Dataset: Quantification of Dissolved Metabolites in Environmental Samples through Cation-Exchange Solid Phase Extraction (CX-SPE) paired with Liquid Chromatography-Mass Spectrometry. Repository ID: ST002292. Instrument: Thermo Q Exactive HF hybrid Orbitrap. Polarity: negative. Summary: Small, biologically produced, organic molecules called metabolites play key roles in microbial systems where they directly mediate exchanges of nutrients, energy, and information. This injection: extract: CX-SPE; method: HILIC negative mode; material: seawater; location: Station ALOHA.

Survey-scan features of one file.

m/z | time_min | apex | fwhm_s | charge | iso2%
337.146 | 1.48 | 7.5e4 | 10 | - | -
355.120 | 1.48 | 7.5e4 | 10 | - | -
229.123 | 1.50 | 3.3e5 | 11 | - | -
281.140 | 1.50 | 1.9e5 | 6 | - | -
224.020 | 1.50 | 1.7e5 | 7 | - | -
245.155 | 1.50 | 1.0e5 | 10 | - | -
345.081 | 1.50 | 9.3e4 | 9 | - | -
313.055 | 1.50 | 9.0e4 | 6 | - | -
293.050 | 1.50 | 8.1e4 | 4 | - | -
327.182 | 1.50 | 7.6e4 | 8 | - | -
347.187 | 1.50 | 7.1e4 | 11 | - | -
187.134 | 1.51 | 3.5e5 | 7 | - | -
285.114 | 1.51 | 3.5e5 | 13 | - | -
313.109 | 1.51 | 2.8e5 | 19 | - | -
221.045 | 1.51 | 2.8e5 | 10 | - | -
315.124 | 1.51 | 2.4e5 | 17 | - | -
247.062 | 1.51 | 2.2e5 | 15 | - | -
255.139 | 1.51 | 2.2e5 | 8 | - | -
329.140 | 1.51 | 1.9e5 | 20 | - | -
311.094 | 1.51 | 1.8e5 | 11 | - | -
307.099 | 1.51 | 1.6e5 | 17 | - | -
343.155 | 1.51 | 1.6e5 | 19 | - | -
293.119 | 1.51 | 1.3e5 | 12 | - | -
235.134 | 1.51 | 1.3e5 | 8 | - | -
289.181 | 1.51 | 1.3e5 | 18 | - | -
290.086 | 1.51 | 1.2e5 | 7 | - | -
295.135 | 1.51 | 1.2e5 | 13 | - | -
265.083 | 1.51 | 9.0e4 | 13 | - | -
420.128 | 1.51 | 8.8e4 | 9 | - | -
367.032 | 1.51 | 8.3e4 | 5 | - | -
339.161 | 1.51 | 8.1e4 | 10 | - | -
341.104 | 1.51 | 7.6e4 | 11 | - | -
289.072 | 1.51 | 7.0e4 | 8 | - | -
267.103 | 1.53 | 3.8e5 | 9 | - | -
303.124 | 1.53 | 2.9e5 | 16 | - | -
283.134 | 1.53 | 2.5e5 | 11 | - | -
315.034 | 1.53 | 2.5e5 | 10 | - | -
285.150 | 1.53 | 2.5e5 | 15 | - | -
178.087 | 1.53 | 2.4e5 | 8 | - | -
231.139 | 1.53 | 2.3e5 | 13 | - | -
